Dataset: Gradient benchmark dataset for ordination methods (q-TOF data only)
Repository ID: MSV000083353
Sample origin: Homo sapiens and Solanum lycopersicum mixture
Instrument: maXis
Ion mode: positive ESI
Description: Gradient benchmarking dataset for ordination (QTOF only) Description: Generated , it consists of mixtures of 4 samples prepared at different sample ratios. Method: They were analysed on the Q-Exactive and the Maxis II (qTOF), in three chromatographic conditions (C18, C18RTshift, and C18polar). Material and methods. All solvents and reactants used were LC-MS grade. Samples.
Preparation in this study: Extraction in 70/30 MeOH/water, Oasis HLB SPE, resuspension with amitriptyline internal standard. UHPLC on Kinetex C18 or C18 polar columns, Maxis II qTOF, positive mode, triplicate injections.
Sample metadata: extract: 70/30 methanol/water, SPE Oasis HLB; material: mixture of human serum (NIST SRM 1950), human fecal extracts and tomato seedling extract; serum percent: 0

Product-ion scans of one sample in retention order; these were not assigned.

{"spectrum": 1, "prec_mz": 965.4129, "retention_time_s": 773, "ms2": [[799.534, 17.48], [798.523, 66.21], [797.515, 100.00], [797.408, 11.96], [520.298, 3.33], [519.290, 12.48], [519.232, 3.40], [167.053, 4.06]]}

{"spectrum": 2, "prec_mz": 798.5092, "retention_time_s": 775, "ms2": [[798.519, 100.00], [521.297, 3.37], [520.297, 18.03], [519.292, 61.44], [497.312, 2.29], [336.261, 2.08], [335.255, 3.71], [261.221, 1.22], [203.052, 1.43], [184.077, 1.33]]}

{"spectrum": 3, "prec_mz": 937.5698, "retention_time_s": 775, "ms2": [[937.583, 100.00], [800.532, 1.16], [799.521, 2.43], [798.522, 5.34], [797.519, 10.17], [775.536, 1.68], [682.354, 1.73], [681.351, 3.37], [661.380, 1.31], [660.375, 3.71], [659.371, 6.99], [574.487, 1.22], [519.275, 1.24], [313.273, 1.14]]}

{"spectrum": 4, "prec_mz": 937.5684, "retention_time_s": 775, "ms2": [[798.527, 9.64], [797.515, 38.92], [776.541, 11.07], [775.530, 12.00], [682.352, 18.94], [681.346, 44.41], [660.352, 33.24], [659.359, 100.00], [519.288, 11.02], [365.105, 6.39], [347.098, 7.13], [336.257, 6.39], [335.252, 10.48], [313.271, 9.29]]}

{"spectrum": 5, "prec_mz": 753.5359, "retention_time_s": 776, "ms2": [[627.473, 6.38], [574.493, 6.02], [573.486, 13.38], [337.264, 6.49], [336.261, 6.38], [335.257, 45.78], [314.277, 20.80], [313.273, 100.00], [262.226, 10.89], [261.221, 35.60], [243.207, 6.05], [239.236, 15.20], [184.071, 14.37], [95.083, 7.54]]}

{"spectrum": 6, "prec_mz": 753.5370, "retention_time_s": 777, "ms2": [[574.493, 5.08], [573.489, 11.36], [336.259, 10.38], [335.258, 46.61], [314.276, 20.63], [313.273, 100.00], [262.227, 4.68], [261.221, 26.73], [243.212, 4.75], [239.238, 5.68], [187.149, 4.65], [184.070, 5.38], [123.116, 4.47], [95.083, 4.50]]}

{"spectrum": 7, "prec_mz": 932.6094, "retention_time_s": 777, "ms2": [[681.344, 6.35], [592.492, 4.86], [591.504, 9.31], [574.490, 9.73], [573.490, 15.66], [336.262, 14.54], [335.258, 83.84], [317.244, 3.93], [314.276, 15.25], [313.274, 100.00], [262.230, 5.00], [261.222, 26.37], [239.237, 4.11], [163.060, 6.14]]}

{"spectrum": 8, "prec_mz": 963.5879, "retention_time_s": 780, "ms2": [[684.346, 32.79], [683.361, 100.00], [653.269, 31.16], [574.492, 57.47], [367.112, 33.61], [336.269, 38.05], [335.259, 67.21], [314.273, 41.30], [313.270, 74.91]]}

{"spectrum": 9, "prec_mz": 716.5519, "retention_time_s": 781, "ms2": [[698.543, 2.97], [537.508, 3.25], [536.504, 8.50], [519.497, 6.85], [518.490, 12.89], [506.490, 3.94], [282.278, 11.98], [266.277, 4.75], [265.273, 22.72], [264.267, 100.00], [264.195, 2.73], [253.272, 4.33], [252.267, 23.07], [184.072, 4.15]]}

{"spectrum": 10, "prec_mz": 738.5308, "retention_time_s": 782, "ms2": [[736.567, 25.15], [735.561, 30.89], [627.461, 51.64], [626.450, 66.96], [625.449, 100.00], [625.359, 28.43], [493.196, 41.00], [313.277, 33.90], [293.138, 26.79], [184.070, 64.78], [161.132, 29.25], [149.130, 27.61], [135.110, 26.24], [121.099, 29.78]]}

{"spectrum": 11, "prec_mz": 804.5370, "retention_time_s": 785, "ms2": [[746.472, 8.34], [745.473, 13.27], [622.490, 16.00], [621.486, 28.12], [600.500, 3.77], [599.525, 5.61], [313.273, 4.80], [197.078, 5.96], [185.074, 4.13], [184.074, 100.00], [150.141, 3.77], [146.980, 16.50], [125.001, 3.68], [123.112, 3.72]]}

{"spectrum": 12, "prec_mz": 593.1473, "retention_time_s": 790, "ms2": [[356.072, 10.23], [355.076, 26.10], [335.251, 10.09], [327.341, 10.37], [311.313, 10.09], [310.310, 100.00], [309.326, 31.10], [300.060, 10.30], [299.061, 33.33], [286.003, 9.81], [285.008, 30.91], [239.093, 27.20], [167.055, 9.19], [149.045, 10.64]]}

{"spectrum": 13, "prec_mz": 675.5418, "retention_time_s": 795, "ms2": [[358.281, 33.45], [357.277, 100.00], [339.270, 11.57], [321.255, 7.01], [311.276, 7.10], [275.200, 9.54], [265.254, 13.73], [261.184, 13.32], [247.168, 10.95], [221.154, 10.89], [215.178, 9.47], [195.140, 9.29], [163.149, 10.08], [147.117, 9.54]]}

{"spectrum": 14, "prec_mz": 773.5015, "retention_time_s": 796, "ms2": [[613.430, 6.18], [611.462, 5.49], [521.302, 5.39], [520.299, 13.86], [519.288, 59.02], [496.299, 18.17], [495.290, 100.00], [493.281, 9.80], [313.266, 5.80], [311.256, 12.74], [277.176, 9.08], [185.074, 5.19], [184.071, 20.41], [135.116, 8.16]]}

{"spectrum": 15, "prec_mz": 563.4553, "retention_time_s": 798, "ms2": [[314.274, 25.78], [313.273, 100.00], [308.229, 16.77], [307.227, 58.30], [234.193, 12.87], [233.190, 46.63], [215.179, 64.70], [205.189, 11.16], [173.131, 11.91], [149.133, 28.96], [135.116, 33.01], [133.099, 13.13], [109.099, 12.29], [107.084, 13.22]]}

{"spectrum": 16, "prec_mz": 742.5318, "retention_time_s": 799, "ms2": [[633.467, 9.62], [629.479, 12.90], [545.466, 28.34], [491.265, 9.56], [314.277, 30.25], [313.273, 100.00], [308.228, 20.85], [307.225, 67.82], [233.192, 33.06], [215.181, 20.10], [184.072, 20.10], [173.131, 14.51], [149.133, 9.05], [135.114, 11.06]]}

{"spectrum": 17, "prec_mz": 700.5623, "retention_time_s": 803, "ms2": [[683.550, 4.57], [573.493, 5.52], [521.512, 6.11], [520.498, 6.14], [502.486, 4.24], [401.264, 7.06], [282.276, 13.99], [265.269, 15.83], [264.266, 100.00], [256.262, 5.62], [252.269, 16.82], [236.239, 4.76], [184.072, 10.12], [120.088, 4.93]]}

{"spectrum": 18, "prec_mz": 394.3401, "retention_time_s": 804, "ms2": [[323.267, 29.41], [322.253, 69.94], [242.992, 25.82], [205.077, 28.42], [149.020, 25.82], [134.093, 100.00]]}

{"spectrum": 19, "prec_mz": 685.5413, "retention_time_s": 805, "ms2": [[576.505, 36.98], [575.523, 35.79], [574.488, 23.39], [573.488, 100.00], [337.273, 23.85], [313.273, 34.60], [263.241, 23.63], [259.200, 23.85], [239.233, 21.71], [221.115, 21.95], [190.904, 35.08], [169.023, 32.46], [122.100, 22.43], [90.966, 24.58]]}

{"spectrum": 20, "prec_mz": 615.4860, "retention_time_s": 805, "ms2": [[598.490, 37.62], [597.483, 34.98], [541.461, 40.02], [337.272, 100.00], [335.259, 76.90], [261.222, 51.68], [259.202, 41.46], [173.131, 37.40], [161.134, 30.46], [159.116, 49.39], [147.118, 46.64], [145.098, 32.66], [133.101, 53.56], [95.084, 32.11]]}

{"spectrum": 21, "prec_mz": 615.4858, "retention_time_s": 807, "ms2": [[598.492, 34.87], [597.489, 68.16], [541.456, 33.98], [337.275, 100.00], [335.258, 85.30], [261.220, 74.95], [259.205, 45.19], [161.133, 36.42], [159.116, 39.85], [135.115, 43.11], [123.116, 34.51], [121.100, 60.55], [107.085, 33.01], [95.085, 32.20]]}

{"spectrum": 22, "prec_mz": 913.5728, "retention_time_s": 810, "ms2": [[785.174, 27.66], [660.391, 24.31], [657.351, 100.00], [165.055, 24.64], [129.051, 30.40]]}

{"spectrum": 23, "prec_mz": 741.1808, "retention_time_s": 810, "ms2": [[415.039, 26.00], [360.027, 15.84], [359.029, 53.37], [355.072, 12.43], [344.975, 14.58], [301.061, 12.22], [300.060, 24.89], [299.062, 100.00], [285.012, 12.89], [281.051, 21.88], [239.094, 38.70], [225.042, 21.67], [167.054, 33.98], [149.044, 15.30]]}

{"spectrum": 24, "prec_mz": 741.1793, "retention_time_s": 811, "ms2": [[415.037, 21.53], [360.031, 14.54], [359.028, 50.00], [355.071, 18.10], [344.977, 15.77], [341.018, 10.41], [301.060, 13.50], [300.061, 25.44], [299.061, 100.00], [281.052, 20.15], [239.095, 31.96], [225.043, 26.61], [167.055, 40.92], [149.043, 15.69]]}

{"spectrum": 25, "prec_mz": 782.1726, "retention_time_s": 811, "ms2": [[361.024, 4.48], [360.025, 2.80], [358.069, 5.18], [357.069, 8.48], [356.068, 7.79], [355.069, 5.85], [301.057, 5.34], [300.063, 4.02], [299.062, 5.58], [285.005, 2.93], [225.051, 3.13], [223.062, 4.63], [185.074, 4.61], [184.072, 100.00]]}

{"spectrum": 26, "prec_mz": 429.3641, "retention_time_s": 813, "ms2": [[429.368, 14.82], [219.138, 14.94], [206.124, 8.33], [205.122, 23.73], [201.127, 6.98], [191.106, 29.30], [177.090, 20.96], [175.111, 6.16], [166.092, 9.72], [165.091, 100.00], [163.110, 21.39], [149.095, 25.56], [137.096, 7.82], [135.079, 7.05]]}

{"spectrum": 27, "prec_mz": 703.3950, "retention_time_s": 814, "ms2": [[701.549, 7.73], [689.388, 11.27], [685.390, 11.71], [673.385, 7.66], [672.388, 46.78], [671.382, 100.00], [647.362, 6.84], [646.369, 9.93], [645.369, 25.66], [498.281, 6.01], [497.277, 16.32], [483.223, 11.13], [228.149, 11.75], [184.072, 16.83]]}

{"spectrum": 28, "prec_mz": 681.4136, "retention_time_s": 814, "ms2": [[647.425, 20.04], [626.374, 18.41], [625.360, 51.56], [593.343, 32.81], [570.304, 40.33], [569.297, 85.55], [538.277, 20.89], [537.273, 53.08], [535.295, 23.38], [514.244, 24.88], [513.238, 100.00], [495.260, 24.51], [481.216, 43.90], [439.204, 20.52]]}

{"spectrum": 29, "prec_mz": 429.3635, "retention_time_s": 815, "ms2": [[233.153, 5.57], [219.136, 11.63], [205.122, 23.11], [201.128, 4.94], [191.107, 22.20], [187.109, 4.13], [177.090, 23.19], [175.111, 6.59], [166.094, 9.47], [165.090, 100.00], [163.111, 13.78], [149.094, 12.96], [137.096, 4.44], [135.079, 5.53]]}

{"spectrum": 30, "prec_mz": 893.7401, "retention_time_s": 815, "ms2": [[431.378, 4.32], [430.377, 26.32], [429.371, 100.00], [411.364, 1.78], [303.227, 1.54], [275.204, 1.75], [233.153, 1.85], [219.137, 4.07], [205.123, 4.25], [201.131, 1.58], [191.105, 2.47], [166.094, 3.39], [165.090, 25.29], [163.111, 5.05]]}

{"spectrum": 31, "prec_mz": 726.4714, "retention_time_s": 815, "ms2": [[687.435, 19.71], [686.438, 53.27], [685.436, 100.00], [682.430, 9.56], [681.429, 8.11], [626.373, 9.16], [608.396, 10.90], [570.308, 12.70], [569.309, 14.83], [551.324, 7.22], [537.272, 7.62], [514.238, 7.27], [513.240, 12.55], [495.258, 8.36]]}

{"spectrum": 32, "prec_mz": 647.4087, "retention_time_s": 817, "ms2": [[592.364, 39.84], [591.359, 51.96], [537.294, 14.24], [536.312, 16.83], [535.296, 100.00], [480.225, 29.29], [479.232, 83.21], [423.167, 29.95], [377.174, 16.19], [367.106, 36.91], [173.129, 21.05], [163.147, 14.57], [149.138, 22.18], [95.085, 16.83]]}

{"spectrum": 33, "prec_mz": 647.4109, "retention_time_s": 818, "ms2": [[647.419, 100.00], [592.362, 3.10], [591.366, 10.97], [536.298, 4.88], [535.295, 15.80], [535.244, 1.91], [480.232, 6.07], [479.233, 16.39], [424.175, 2.06], [423.171, 7.45], [379.298, 2.11], [367.104, 3.89], [149.132, 1.83], [95.084, 1.80]]}

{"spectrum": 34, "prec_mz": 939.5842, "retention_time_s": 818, "ms2": [[778.570, 8.44], [778.523, 9.51], [777.555, 13.69], [777.517, 12.88], [685.353, 7.47], [684.367, 15.29], [684.337, 10.04], [683.361, 100.00], [661.385, 9.51], [660.364, 17.78], [659.364, 66.48], [576.503, 7.38], [263.125, 8.53], [115.034, 6.85]]}

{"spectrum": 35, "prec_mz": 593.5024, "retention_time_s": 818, "ms2": [[575.503, 17.29], [338.274, 13.62], [337.274, 56.25], [314.274, 18.58], [313.273, 100.00], [310.311, 6.19], [263.237, 16.76], [245.225, 8.23], [239.234, 6.82], [149.132, 6.42], [135.115, 7.33], [123.116, 10.00], [109.100, 11.10], [95.083, 8.07]]}

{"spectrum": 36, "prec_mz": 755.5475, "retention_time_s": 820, "ms2": [[577.500, 4.79], [576.506, 10.14], [575.500, 23.52], [407.280, 4.63], [347.180, 6.95], [338.279, 9.86], [337.274, 64.55], [314.277, 21.53], [313.273, 100.00], [263.239, 11.22], [245.225, 9.34], [184.074, 10.08], [165.163, 4.52], [109.099, 7.31]]}

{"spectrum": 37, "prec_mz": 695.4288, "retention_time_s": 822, "ms2": [[648.425, 37.08], [647.419, 58.54], [592.362, 32.32], [591.360, 72.90], [591.283, 12.48], [536.301, 36.04], [535.296, 100.00], [510.245, 9.27], [509.253, 25.78], [480.243, 9.97], [479.236, 40.48], [453.180, 14.84], [424.178, 11.22], [423.175, 14.84]]}

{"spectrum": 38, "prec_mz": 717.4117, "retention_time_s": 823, "ms2": [[717.422, 13.22], [704.403, 11.13], [703.404, 35.40], [702.402, 100.00], [687.411, 7.37], [671.412, 11.17], [670.408, 50.98], [669.402, 82.67], [514.246, 7.60], [498.281, 6.24], [497.280, 17.99], [416.304, 8.87], [402.291, 17.05], [228.149, 6.27]]}

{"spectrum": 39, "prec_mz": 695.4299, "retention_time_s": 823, "ms2": [[648.428, 26.05], [647.419, 52.93], [593.355, 7.32], [592.363, 30.54], [591.359, 75.44], [565.306, 7.46], [536.303, 37.48], [535.295, 100.00], [527.258, 9.13], [509.244, 13.67], [480.236, 16.36], [479.236, 50.59], [453.184, 8.70], [423.173, 25.78]]}

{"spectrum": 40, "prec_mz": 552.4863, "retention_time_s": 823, "ms2": [[550.630, 5.00], [534.479, 2.24], [282.289, 1.99], [280.264, 15.64], [272.262, 3.45], [264.259, 5.08], [263.256, 24.80], [262.253, 100.00], [250.252, 18.82], [245.227, 2.64], [149.127, 2.61], [135.117, 2.16], [133.097, 2.16], [119.083, 2.15]]}

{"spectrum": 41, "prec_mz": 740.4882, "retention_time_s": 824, "ms2": [[696.443, 16.32], [648.430, 47.56], [647.423, 100.00], [639.381, 22.81], [629.472, 21.36], [592.363, 39.82], [591.361, 56.98], [583.315, 21.58], [536.301, 20.72], [535.294, 58.50], [479.239, 19.37], [337.272, 16.64], [306.279, 17.02], [304.267, 19.37]]}

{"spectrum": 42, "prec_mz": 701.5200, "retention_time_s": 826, "ms2": [[699.526, 3.60], [698.533, 1.84], [671.381, 2.44], [642.510, 2.23], [641.511, 1.60], [600.510, 1.42], [522.525, 1.44], [403.271, 3.04], [402.269, 20.02], [401.266, 100.00], [323.255, 5.84], [299.233, 1.75], [197.082, 1.33], [125.018, 3.31]]}

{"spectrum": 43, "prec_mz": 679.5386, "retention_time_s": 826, "ms2": [[319.262, 53.76], [302.253, 36.01], [301.253, 100.00], [283.242, 23.79], [219.211, 27.08], [205.159, 25.61], [195.136, 17.02], [189.126, 14.55], [185.130, 14.84], [145.101, 17.93], [137.132, 17.82], [135.117, 29.39], [113.058, 42.92], [95.047, 21.31]]}

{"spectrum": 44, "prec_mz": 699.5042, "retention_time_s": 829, "ms2": [[699.514, 37.99], [697.502, 5.77], [641.514, 7.23], [536.299, 6.62], [415.246, 10.03], [403.271, 4.44], [402.271, 28.76], [401.264, 100.00], [341.244, 4.10], [323.241, 4.27], [322.245, 6.08], [321.238, 26.15], [301.256, 4.27], [121.064, 4.27]]}

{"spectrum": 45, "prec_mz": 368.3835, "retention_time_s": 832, "ms2": [[368.389, 100.00], [366.375, 4.47], [313.326, 8.18], [312.332, 24.41], [284.300, 4.86], [257.271, 4.59], [256.264, 11.33], [130.154, 16.25], [123.076, 4.31]]}

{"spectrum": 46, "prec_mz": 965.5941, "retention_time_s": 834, "ms2": [[687.376, 64.72], [681.354, 100.00], [481.174, 51.00], [147.076, 52.29]]}

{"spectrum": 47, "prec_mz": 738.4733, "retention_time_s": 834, "ms2": [[680.459, 18.36], [679.451, 56.93], [624.388, 31.54], [623.387, 100.00], [568.325, 42.97], [567.323, 95.51], [551.330, 27.69], [512.265, 24.02], [511.260, 74.46], [495.266, 25.54], [455.209, 11.14], [439.206, 14.04], [306.281, 21.88], [304.259, 20.54]]}

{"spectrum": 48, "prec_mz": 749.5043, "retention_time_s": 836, "ms2": [[749.515, 100.00], [747.565, 5.63], [625.486, 5.53], [619.478, 5.73], [498.311, 7.34], [497.308, 9.91], [493.278, 41.36], [493.234, 6.04], [278.186, 7.45], [277.177, 24.69], [184.071, 7.34], [179.146, 5.28], [137.130, 7.09], [137.059, 6.44]]}

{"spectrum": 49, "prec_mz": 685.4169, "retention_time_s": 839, "ms2": [[683.540, 100.00], [575.494, 29.00], [573.486, 54.28], [429.086, 17.82], [361.028, 18.80], [357.071, 20.59], [356.069, 16.85], [355.068, 37.43], [299.063, 65.63], [285.020, 26.91], [281.045, 15.56], [225.045, 20.09], [223.062, 57.20], [169.028, 17.98]]}

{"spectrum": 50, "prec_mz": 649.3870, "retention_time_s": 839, "ms2": [[647.418, 34.89], [594.341, 26.03], [593.342, 49.58], [538.278, 37.99], [537.276, 100.00], [495.255, 14.38], [481.214, 15.30], [425.153, 13.95], [388.169, 26.83], [387.174, 71.92], [364.179, 12.81], [363.168, 35.38], [331.104, 28.71], [307.105, 15.23]]}

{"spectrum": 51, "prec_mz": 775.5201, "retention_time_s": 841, "ms2": [[775.531, 100.00], [521.303, 1.36], [520.290, 2.70], [519.291, 9.06], [499.309, 1.39], [498.315, 3.80], [497.308, 18.97], [493.280, 2.09], [401.265, 3.40], [335.255, 1.97], [313.270, 2.70], [243.084, 1.87], [223.063, 1.32], [91.039, 1.40]]}

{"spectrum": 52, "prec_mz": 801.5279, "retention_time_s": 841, "ms2": [[631.477, 19.75], [601.490, 14.40], [523.322, 22.70], [522.311, 36.54], [521.314, 100.00], [307.191, 15.87], [296.173, 15.87], [123.039, 21.40]]}

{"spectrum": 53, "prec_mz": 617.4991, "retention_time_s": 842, "ms2": [[600.505, 14.73], [599.498, 15.38], [558.015, 27.86], [540.005, 100.00], [477.993, 26.78], [455.985, 15.25], [339.284, 14.67], [337.275, 32.47], [335.252, 15.38], [331.954, 25.29], [163.146, 25.63], [135.113, 16.14], [121.100, 21.46], [109.100, 20.63]]}

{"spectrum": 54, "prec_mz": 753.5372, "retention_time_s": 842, "ms2": [[591.495, 9.64], [573.486, 12.85], [369.245, 6.45], [336.259, 17.57], [335.258, 56.79], [314.275, 17.71], [313.273, 100.00], [301.215, 6.99], [262.219, 9.17], [261.219, 33.72], [243.208, 8.74], [239.235, 11.35], [135.116, 7.73], [133.098, 6.84]]}

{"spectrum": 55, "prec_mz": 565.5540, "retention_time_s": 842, "ms2": [[328.337, 4.31], [327.332, 15.78], [312.315, 2.28], [311.313, 14.90], [310.310, 100.00], [309.328, 10.85], [300.307, 3.97], [299.305, 18.68], [283.279, 20.48], [282.277, 81.93], [281.293, 18.03], [238.252, 2.96], [219.213, 2.37], [137.131, 2.45]]}

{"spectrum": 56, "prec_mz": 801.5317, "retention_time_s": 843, "ms2": [[699.643, 3.19], [523.315, 6.25], [522.308, 23.91], [521.307, 100.00], [521.214, 5.04], [519.284, 3.51], [499.332, 5.64], [338.282, 3.16], [337.274, 16.29], [263.235, 5.78], [243.088, 4.58], [175.130, 3.05], [97.025, 2.98], [95.084, 3.05]]}

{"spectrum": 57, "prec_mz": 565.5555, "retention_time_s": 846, "ms2": [[328.339, 4.63], [327.335, 17.03], [312.327, 1.18], [311.316, 22.75], [310.310, 92.09], [309.325, 14.03], [300.305, 3.58], [299.303, 18.02], [284.285, 2.23], [283.280, 23.21], [282.279, 100.00], [281.294, 10.93], [279.155, 1.11], [237.114, 1.01]]}

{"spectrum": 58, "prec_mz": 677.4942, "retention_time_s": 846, "ms2": [[661.442, 21.42], [660.519, 19.30], [659.496, 23.23], [607.381, 29.10], [606.387, 30.02], [605.372, 54.17], [590.473, 100.00], [549.315, 31.52], [511.259, 36.81], [495.271, 33.17], [493.254, 22.62], [437.182, 18.85], [435.291, 78.42], [348.251, 30.16]]}

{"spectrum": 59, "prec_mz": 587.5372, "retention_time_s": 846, "ms2": [[559.020, 14.41], [558.015, 100.00], [496.007, 13.62], [494.009, 11.12], [478.984, 10.44], [475.993, 10.89], [455.999, 17.81], [411.982, 10.55], [313.267, 11.47], [261.227, 8.74], [243.214, 10.32], [89.059, 10.44]]}

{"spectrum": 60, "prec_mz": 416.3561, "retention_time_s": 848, "ms2": [[192.114, 5.22], [191.106, 27.32], [177.089, 7.91], [164.081, 3.75], [163.078, 3.10], [152.080, 12.57], [151.074, 100.00], [150.065, 23.23], [149.095, 3.38], [133.066, 4.35], [125.060, 4.63], [123.079, 3.03], [119.084, 10.57], [111.045, 4.63]]}
